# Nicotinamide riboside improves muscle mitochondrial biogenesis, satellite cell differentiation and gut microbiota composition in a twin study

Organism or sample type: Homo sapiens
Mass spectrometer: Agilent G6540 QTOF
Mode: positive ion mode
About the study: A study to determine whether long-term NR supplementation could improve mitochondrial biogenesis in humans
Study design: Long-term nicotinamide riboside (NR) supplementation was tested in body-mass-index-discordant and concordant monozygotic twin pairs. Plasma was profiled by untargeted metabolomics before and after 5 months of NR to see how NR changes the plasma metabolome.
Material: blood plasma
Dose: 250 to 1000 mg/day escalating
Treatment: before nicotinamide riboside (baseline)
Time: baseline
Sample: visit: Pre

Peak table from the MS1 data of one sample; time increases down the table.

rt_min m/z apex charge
7.12 186.979 6.8e2 -
7.12 363.312 4.5e2 -
7.13 285.299 4.8e2 -
7.13 413.267 4.8e2 -
7.13 205.154 4.7e2 -
7.13 675.674 4.6e2 -
7.13 162.113 4.3e2 -
7.14 116.070 1.1e3 -
7.14 349.232 1.1e3 -
7.15 197.101 2.1e3 -
7.15 130.097 7.8e2 -
7.16 195.186 5.7e2 -
7.16 243.287 5.4e2 -
7.17 336.322 4.8e2 -
7.18 614.488 6.7e2 -
7.18 103.051 5.3e2 -
7.18 90.935 4.8e2 -
7.19 199.135 5.0e2 -
7.19 294.206 4.0e2 -
7.20 205.084 8.5e2 -
7.20 168.124 4.7e2 -
7.20 223.990 3.9e2 -
7.21 663.453 1.4e3 -
7.21 64.016 1.4e3 -
7.22 369.002 5.2e2 -
7.22 367.991 4.8e2 -
7.22 453.395 4.1e2 -
7.23 145.076 5.7e2 -
7.23 497.424 3.9e2 -
7.23 538.535 3.9e2 -
7.24 424.364 9.6e2 -
7.24 90.935 4.7e2 -
7.24 234.999 3.7e2 -
7.25 527.435 6.2e2 -
7.25 112.039 5.4e2 -
7.25 158.964 4.0e2 -
7.26 282.278 4.0e2 -
7.28 358.368 4.1e2 -
7.28 257.220 3.8e2 -
7.29 493.123 1.2e3 -
7.29 347.138 1.2e3 -
7.29 129.102 1.2e3 -
7.29 492.114 5.1e2 -
7.29 540.271 4.5e2 -
7.29 184.144 4.4e2 -
7.30 84.081 1.9e3 -
7.30 227.172 7.7e2 -
7.30 203.064 6.8e2 -
7.30 169.095 6.5e2 -
7.30 237.009 5.9e2 -
7.30 469.390 4.9e2 -
7.30 437.346 4.7e2 -
7.30 340.350 3.9e2 -
7.31 615.490 5.7e2 -
7.31 322.283 4.3e2 -
7.34 104.070 1.3e3 -
7.34 384.402 5.9e2 -
7.34 272.235 5.0e2 -
7.34 285.299 4.8e2 -
7.34 380.333 4.7e2 -
7.35 70.065 1.2e3 -
7.35 145.985 6.3e2 -
7.35 155.080 4.2e2 -
7.36 123.085 1.1e3 -
7.37 483.408 6.7e2 -
7.37 279.159 4.4e2 -
7.38 157.170 6.3e2 -
7.38 199.135 5.7e2 -
7.38 372.346 5.5e2 -
7.39 174.956 4.5e2 -
7.39 312.360 4.1e2 -
7.41 384.349 1.1e3 -
7.41 538.540 5.3e2 -
7.41 257.224 4.2e2 -
7.41 166.121 4.1e2 -
7.42 182.985 1.3e3 -
7.42 147.054 4.0e2 -
7.43 111.055 7.6e2 -
7.43 172.956 7.0e2 -
7.44 242.222 3.8e2 -
7.45 105.954 1.3e3 -
7.45 336.320 6.4e2 -
7.45 316.319 4.5e2 -
7.45 395.168 3.8e2 -
7.46 141.959 1.3e3 -
7.46 346.010 8.9e2 -
7.46 229.199 5.5e2 -
7.46 497.424 4.1e2 -
7.46 114.054 3.9e2 -
7.47 428.380 4.4e2 -
7.49 199.131 5.4e2 -
7.49 395.355 4.9e2 -
7.49 174.954 4.4e2 -
7.50 614.487 7.9e2 -
7.50 708.507 6.5e2 -
7.50 210.160 5.9e2 -
7.50 125.986 5.2e2 -
7.50 235.133 4.3e2 -
7.51 195.149 4.4e2 -
7.51 123.055 3.7e2 -
7.52 237.233 6.1e2 -
7.53 272.232 5.1e2 -
7.54 437.340 4.7e2 -
7.54 147.076 3.8e2 -
7.55 376.993 6.1e2 3
7.55 243.288 4.9e2 -
7.55 658.509 4.5e2 -
7.55 181.988 4.2e2 -
7.55 223.216 3.7e2 -
7.56 355.012 1.9e3 -
7.56 357.008 1.1e3 -
7.56 359.008 9.3e2 -
7.56 571.458 4.6e2 -
7.56 203.065 4.6e2 -
7.56 124.039 4.2e2 -
7.59 227.173 6.1e2 -
7.59 307.003 4.5e2 -
7.59 196.144 4.4e2 -
7.59 322.288 4.3e2 -
7.60 152.037 1.8e3 -
7.60 153.032 1.4e3 -
7.60 382.382 9.8e2 -
7.60 197.990 9.4e2 -
7.60 111.010 5.7e2 -
7.60 285.971 4.8e2 -
7.60 241.014 4.4e2 -
7.61 350.014 1.4e3 -
7.61 223.989 1.3e3 -
7.61 239.017 1.2e3 -
7.61 112.006 5.0e2 -
7.61 142.097 4.5e2 -
7.61 240.017 4.3e2 -
7.61 469.393 3.8e2 -
7.62 182.962 4.6e2 -
7.63 354.014 5.2e2 -
7.63 311.313 3.9e2 -
7.64 239.149 4.9e2 -
7.65 675.671 4.9e2 -
7.66 364.341 6.3e2 -
7.66 428.343 4.0e2 -
7.67 199.128 5.2e2 -
7.67 347.016 4.5e2 -
7.67 157.170 4.1e2 -
7.68 372.997 8.6e2 -
7.68 276.196 6.9e2 -
7.68 353.010 6.2e2 -
7.68 123.055 3.8e2 -
7.69 371.000 1.3e3 -
7.69 697.028 8.1e2 -
7.69 565.565 6.1e2 -
7.69 600.468 5.7e2 -
7.69 699.026 5.3e2 -
7.69 272.230 4.6e2 -
7.70 125.070 3.8e2 -
7.70 279.158 3.8e2 -
7.71 226.180 7.6e2 -
7.71 195.149 3.9e2 -
7.72 428.337 5.7e2 -
7.72 312.326 5.2e2 -
7.73 104.070 1.1e3 -
7.73 664.456 8.7e2 -
7.73 658.507 4.9e2 -
7.73 354.933 4.3e2 -
7.74 372.346 4.1e2 -
7.75 136.111 1.2e3 -
7.76 64.016 1.3e3 -
7.76 212.144 6.4e2 -
7.76 311.314 4.2e2 -
7.77 322.283 5.5e2 -
7.77 312.360 3.9e2 -
7.79 350.326 8.5e2 -
7.79 133.076 4.5e2 -
7.80 244.192 9.4e2 -
7.80 56.049 3.9e2 -
7.81 336.324 5.6e2 -
7.81 347.018 5.6e2 -
7.81 229.198 5.3e2 -
7.81 340.356 4.8e2 -
7.81 172.956 4.5e2 -
7.82 537.535 8.8e2 -
7.82 538.541 5.3e2 -
7.82 413.267 4.6e2 -
7.82 142.099 3.8e2 -
7.83 139.123 1.0e3 -
7.83 226.159 6.5e2 -
7.83 143.118 6.4e2 -
7.83 312.324 4.5e2 -
7.84 225.131 7.9e2 -
7.84 483.407 5.5e2 -
7.84 243.286 4.9e2 -
7.84 210.160 3.9e2 -
7.85 497.423 4.9e2 -
7.85 111.091 4.0e2 -
7.85 237.231 3.9e2 -
7.86 145.076 4.6e2 -
7.86 242.221 4.5e2 -
7.86 111.056 4.4e2 -
7.87 193.142 7.9e2 -
7.87 124.039 4.8e2 -
7.87 152.036 4.4e2 -
